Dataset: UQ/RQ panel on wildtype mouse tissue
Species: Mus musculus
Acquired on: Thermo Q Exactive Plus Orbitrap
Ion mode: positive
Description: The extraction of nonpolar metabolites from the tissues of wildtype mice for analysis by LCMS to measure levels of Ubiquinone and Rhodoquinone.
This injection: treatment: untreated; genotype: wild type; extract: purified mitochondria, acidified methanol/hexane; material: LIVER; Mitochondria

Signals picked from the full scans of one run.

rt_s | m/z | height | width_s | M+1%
301 | 766.6 | 2.2e5 | 3 | 52
301 | 771.6 | 2.1e5 | 5 | 55
301 | 740.6 | 1.3e5 | 6 | 53
302 | 648.6 | 7.9e6 | 2 | 47
302 | 630.6 | 5.6e6 | 2 | 33
302 | 663.5 | 5.0e5 | 4 | -
302 | 792.7 | 1.8e5 | 4 | 52
302 | 797.6 | 1.6e5 | 7 | 60
302 | 670.6 | 1.4e6 | 6 | 45
302 | 611.6 | 2.5e5 | 6 | -
302 | 604.6 | 2.1e5 | 7 | 14
302 | 741.5 | 1.7e5 | 6 | 14
302 | 742.5 | 1.6e5 | 6 | 9
302 | 883.7 | 1.4e5 | 12 | 71
302 | 740.5 | 1.2e5 | 5 | 56
303 | 909.7 | 2.5e5 | 10 | 67
303 | 612.6 | 2.5e5 | 4 | 40
303 | 935.7 | 1.8e5 | 9 | 74
303 | 686.6 | 1.5e5 | 5 | -
304 | 648.6 | 7.4e6 | 3 | 50
304 | 632.5 | 2.1e5 | 4 | 46
304 | 622.6 | 1.7e6 | 2 | 45
304 | 605.6 | 5.9e5 | 2 | 44
304 | 603.5 | 3.2e5 | 7 | -
305 | 796.6 | 1.0e5 | 3 | -
305 | 622.6 | 3.0e6 | 3 | 45
305 | 604.6 | 2.4e6 | 6 | 46
305 | 644.6 | 7.5e5 | 2 | 51
306 | 649.6 | 1.4e6 | 3 | 25
306 | 671.6 | 2.9e5 | 5 | 14
306 | 612.6 | 1.4e5 | 4 | -
306 | 685.4 | 1.1e5 | 5 | -
307 | 940.7 | 1.1e5 | 6 | -
307 | 793.7 | 2.3e6 | 2 | 62
308 | 744.6 | 1.9e5 | 2 | -
309 | 911.7 | 2.2e5 | 13 | 70
309 | 867.7 | 1.4e5 | 7 | -
309 | 937.7 | 1.4e5 | 18 | -
309 | 749.5 | 1.2e5 | 4 | 20
309 | 727.6 | 2.3e5 | 3 | 62
309 | 966.8 | 2.1e5 | 5 | 79
309 | 745.6 | 1.9e5 | 3 | 9
309 | 980.3 | 1.3e5 | 28 | 97
309 | 885.7 | 1.3e5 | 13 | -
311 | 997.7 | 1.1e5 | 4 | 61
312 | 663.5 | 5.5e5 | 14 | 56
312 | 992.8 | 4.0e5 | 4 | 72
312 | 680.5 | 2.7e5 | 5 | 47
312 | 650.6 | 2.3e5 | 7 | 46
315 | 680.5 | 2.6e5 | 2 | -
315 | 906.8 | 1.7e5 | 11 | 58
315 | 916.7 | 1.3e5 | 7 | -
315 | 648.7 | 1.1e5 | 4 | -
315 | 624.6 | 1.1e5 | 7 | 40
315 | 942.8 | 2.5e5 | 6 | 71
316 | 658.6 | 1.6e5 | 6 | 51
317 | 636.6 | 1.3e6 | 6 | 45
317 | 618.6 | 9.1e5 | 6 | 44
317 | 680.5 | 2.7e5 | 7 | -
318 | 686.3 | 2.3e5 | 2 | -
318 | 685.4 | 1.2e5 | 69 | -
318 | 680.5 | 2.7e5 | 3 | -
320 | 686.2 | 1.2e6 | 5 | 44
320 | 615.6 | 8.6e5 | 5 | 43
320 | 680.5 | 2.6e5 | 4 | -
321 | 684.2 | 2.2e6 | 2 | -
321 | 686.2 | 1.2e6 | 4 | 47
321 | 705.1 | 1.1e5 | 4 | 63
321 | 615.6 | 8.5e5 | 8 | -
321 | 650.6 | 2.5e5 | 8 | -
321 | 638.7 | 2.1e5 | 7 | -
321 | 701.4 | 1.5e5 | 6 | -
321 | 603.5 | 1.2e5 | 4 | -
321 | 631.5 | 1.1e5 | 7 | -
322 | 684.2 | 2.4e6 | 4 | 66
322 | 793.6 | 1.6e5 | 4 | -
322 | 794.6 | 1.5e5 | 4 | 47
322 | 633.6 | 1.2e5 | 2 | -
323 | 688.2 | 2.3e5 | 6 | -
323 | 890.8 | 1.2e5 | 6 | -
323 | 634.6 | 2.5e5 | 7 | 45
323 | 891.7 | 1.8e5 | 6 | -
323 | 896.7 | 1.6e5 | 11 | -
323 | 917.7 | 1.4e5 | 14 | -
323 | 886.7 | 1.2e5 | 19 | 57
324 | 869.7 | 2.0e5 | 8 | 58
325 | 628.4 | 2.0e5 | 4 | 44
325 | 651.6 | 1.0e6 | 3 | -
325 | 633.6 | 6.6e5 | 3 | -
326 | 663.5 | 4.1e5 | 14 | 62
326 | 994.8 | 2.5e5 | 5 | 71
326 | 628.4 | 1.6e5 | 3 | 56
326 | 968.8 | 2.1e5 | 10 | 77
326 | 973.7 | 1.2e5 | 9 | 61
326 | 989.7 | 1.0e5 | 4 | 74
327 | 650.6 | 2.4e6 | 3 | 46
327 | 672.6 | 2.8e5 | 7 | 46
328 | 632.6 | 1.6e6 | 2 | 46
328 | 699.6 | 1.8e5 | 4 | 40
328 | 664.5 | 2.5e5 | 7 | -
329 | 650.6 | 1.8e6 | 4 | -
329 | 939.7 | 3.2e5 | 6 | 63
329 | 652.6 | 2.5e5 | 6 | -
329 | 603.5 | 1.1e5 | 6 | -
329 | 913.7 | 1.1e5 | 12 | -
330 | 918.8 | 6.2e5 | 6 | 70
330 | 944.8 | 4.1e5 | 6 | 71
330 | 923.7 | 2.7e5 | 7 | 68
330 | 892.7 | 2.3e5 | 12 | -
330 | 965.7 | 1.9e5 | 6 | 67
330 | 949.7 | 1.7e5 | 6 | 65
334 | 680.5 | 1.6e5 | 3 | -
334 | 812.7 | 3.2e5 | 5 | 61
334 | 795.6 | 2.9e5 | 5 | 59
334 | 817.6 | 1.6e5 | 4 | 68
334 | 833.6 | 1.3e5 | 4 | 63
337 | 868.7 | 1.5e5 | 14 | -
337 | 970.8 | 1.5e5 | 6 | 67
339 | 680.5 | 2.0e5 | 5 | 45
340 | 664.7 | 1.2e5 | 7 | 52
341 | 664.5 | 2.3e5 | 12 | 27
341 | 888.8 | 1.2e5 | 10 | 46
341 | 893.7 | 2.4e5 | 8 | -
341 | 680.5 | 1.9e5 | 2 | -
341 | 871.7 | 1.7e5 | 7 | 57
343 | 680.5 | 2.1e5 | 3 | -
344 | 603.5 | 1.2e5 | 7 | -
344 | 890.8 | 1.0e5 | 8 | 48
344 | 915.7 | 1.2e5 | 4 | -
347 | 952.7 | 1.0e5 | 4 | -
347 | 894.7 | 3.4e5 | 19 | 88
347 | 915.7 | 1.7e5 | 2 | -
348 | 899.7 | 1.6e5 | 14 | 69
349 | 663.5 | 2.9e5 | 4 | -
349 | 943.7 | 1.5e5 | 3 | -
349 | 946.8 | 6.1e5 | 6 | 68
350 | 951.7 | 4.1e5 | 6 | 67
350 | 941.7 | 8.3e5 | 4 | 63
350 | 967.7 | 4.0e5 | 6 | 70
350 | 915.7 | 1.8e5 | 5 | 56
351 | 925.7 | 8.1e5 | 4 | 66
352 | 920.8 | 1.2e6 | 7 | 69
357 | 844.7 | 1.9e5 | 7 | 51
357 | 849.7 | 1.1e5 | 7 | 59
357 | 896.8 | 4.2e5 | 9 | 65
357 | 663.5 | 2.8e5 | 9 | -
357 | 901.7 | 2.4e5 | 7 | 63
357 | 875.7 | 2.1e5 | 9 | 58
359 | 758.2 | 1.4e6 | 4 | -
359 | 917.7 | 2.1e5 | 21 | 59
359 | 680.5 | 1.4e5 | 10 | -
359 | 603.5 | 1.1e5 | 7 | 40
360 | 760.2 | 8.7e5 | 6 | 49
360 | 870.8 | 3.8e5 | 10 | 63
360 | 891.7 | 2.3e5 | 9 | 61
361 | 759.2 | 9.9e5 | 7 | -
362 | 663.5 | 2.9e5 | 6 | -
363 | 663.5 | 2.7e5 | 2 | -
365 | 603.5 | 1.1e5 | 7 | -
365 | 663.5 | 2.7e5 | 10 | -
365 | 680.5 | 1.3e5 | 6 | -
366 | 640.6 | 1.1e5 | 4 | -
368 | 948.8 | 2.0e5 | 8 | 58
369 | 640.6 | 1.8e5 | 3 | 38
371 | 663.5 | 2.6e5 | 2 | -
371 | 668.6 | 2.2e5 | 5 | -
372 | 640.6 | 2.3e5 | 3 | 44
372 | 680.5 | 1.3e5 | 10 | -
373 | 949.8 | 1.9e5 | 6 | 54
374 | 663.5 | 2.4e5 | 4 | -
375 | 603.5 | 1.0e5 | 9 | -
376 | 948.8 | 4.5e5 | 8 | 70
376 | 969.7 | 3.0e5 | 8 | 68
376 | 944.7 | 4.1e5 | 4 | -
376 | 953.8 | 3.3e5 | 7 | 68
377 | 943.7 | 6.3e5 | 7 | 66
377 | 922.8 | 8.5e5 | 7 | 68
378 | 927.7 | 7.1e5 | 7 | 67
380 | 668.6 | 2.8e5 | 12 | -
382 | 919.7 | 4.3e5 | 8 | 59
382 | 638.6 | 1.3e5 | 6 | -
382 | 898.8 | 4.4e5 | 9 | 64
383 | 903.7 | 5.3e5 | 7 | 64
384 | 877.7 | 8.3e5 | 7 | 63
384 | 872.8 | 7.1e5 | 8 | 65
384 | 893.7 | 6.0e5 | 8 | 60
384 | 851.7 | 3.6e5 | 6 | 51
384 | 846.8 | 3.3e5 | 6 | 59
384 | 867.7 | 2.9e5 | 7 | 56
385 | 663.5 | 2.4e5 | 9 | -
387 | 696.7 | 1.7e5 | 9 | -
389 | 668.6 | 3.0e5 | 10 | -
389 | 638.6 | 1.7e5 | 9 | -
391 | 663.5 | 2.6e5 | 9 | -
391 | 696.7 | 2.2e5 | 6 | 49
391 | 680.5 | 1.4e5 | 11 | -
392 | 669.6 | 1.4e5 | 30 | -
394 | 924.8 | 2.8e5 | 10 | 67
394 | 929.8 | 1.9e5 | 14 | 64
395 | 945.7 | 2.1e5 | 10 | 69
